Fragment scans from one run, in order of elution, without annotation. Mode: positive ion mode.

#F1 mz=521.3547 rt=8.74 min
strong (>30%): 141.0649 521.3543
medium (5-30%): 142.0680 419.3228
weak (<5%): 103.0402 139.0513 165.0904 420.3312 461.3318 462.3358 518.3400 519.3326

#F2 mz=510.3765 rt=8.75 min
strong (>30%): 136.0598 350.3023
medium (5-30%): 123.1163 128.1047 130.0847 135.1178 165.0874 171.1122 231.1334 233.1120 304.3003 305.3008 351.3063
weak (<5%): 126.0909 128.0719 166.0891 215.1004 216.1198

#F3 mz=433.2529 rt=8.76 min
strong (>30%): 141.0642 142.0848 160.0957 433.2524
medium (5-30%): 101.0604 109.1022 114.0917 121.0664 123.0814 133.1010 145.0638 157.1008 165.0868 171.1121 201.1670 329.2106 383.3290 431.2347

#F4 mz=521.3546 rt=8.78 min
strong (>30%): 141.0653 521.3544
medium (5-30%): 139.0500 142.0697 184.0701 419.3233 420.3231 461.3358 518.3452
weak (<5%): 103.0393 123.0551 159.1206 261.2558 359.2785 430.3373 431.3560 519.3405 519.3591

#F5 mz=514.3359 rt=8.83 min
strong (>30%): 136.0610
medium (5-30%): 119.0854 137.0621 139.0484 350.3050 351.3062 352.3100 496.3304 512.3522 514.3417
weak (<5%): 95.0484 100.0748 113.0626 121.0611 129.0692 171.1268 205.1634 413.3063

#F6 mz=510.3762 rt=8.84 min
strong (>30%): 350.3031 351.3058
medium (5-30%): 136.0607 294.2416 304.2977 305.3005 352.3078
weak (<5%): 150.1263 152.0701 153.0414 159.1173 173.0796 176.9850 217.1214 219.2107 231.1329 248.2376 283.2475

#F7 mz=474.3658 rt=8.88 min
strong (>30%): 474.3662
medium (5-30%): 112.0876 154.0963 415.3293 416.3349 432.3557 433.3607
weak (<5%): 95.0604 120.0806 136.0873 144.0768 147.1148 155.0787 165.0901 357.2856 397.3215 456.3554 472.3370

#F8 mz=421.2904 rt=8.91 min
strong (>30%): 102.0554 105.0692 131.0856 144.0660 146.0820 320.2948 402.3658 421.2900
medium (5-30%): 109.1006 142.0860 146.0443 149.0975 151.0753 159.1141 303.2669 350.3065 362.3047 363.3039

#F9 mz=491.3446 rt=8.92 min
strong (>30%): 171.0763 491.3456
medium (5-30%): 125.0695 137.0466 139.0508 165.0904 489.3266
weak (<5%): 96.0673 109.1003 121.0398 145.0977 172.0767 189.1617 208.0595 217.1147 306.2152 445.3416 489.3692

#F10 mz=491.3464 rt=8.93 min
strong (>30%): 171.0760 491.3456
medium (5-30%): 125.0706 139.0485
weak (<5%): 96.0670 137.0460 141.0652 153.0430 159.1123 165.0902 166.0842 171.1152 172.0771 209.1279 343.1643 445.3411 446.3470 489.3285

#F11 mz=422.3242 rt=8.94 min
strong (>30%): 102.0544 128.0694 144.0647 146.0818 422.3265
medium (5-30%): 97.0636 109.1000 121.1012 131.0846 132.0643 133.1018 135.0770 135.1177 142.0858 145.0991 170.1082 320.2940 362.3036

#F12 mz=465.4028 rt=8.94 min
strong (>30%): 187.1434
medium (5-30%): 98.0590 126.0533 128.1066 144.0648 145.1321 172.0600 188.1450 189.0859 190.0697 304.2961
weak (<5%): 129.1102 130.0479 151.0720 155.0087 303.2645 463.3916

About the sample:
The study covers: Homo sapiens, Rattus norvegicus
Acquired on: maXis
Preparation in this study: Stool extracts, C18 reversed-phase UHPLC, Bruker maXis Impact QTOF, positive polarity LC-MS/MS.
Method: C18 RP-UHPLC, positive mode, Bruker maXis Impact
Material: stool
Project: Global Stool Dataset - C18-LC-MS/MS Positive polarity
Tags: Stool
Accession: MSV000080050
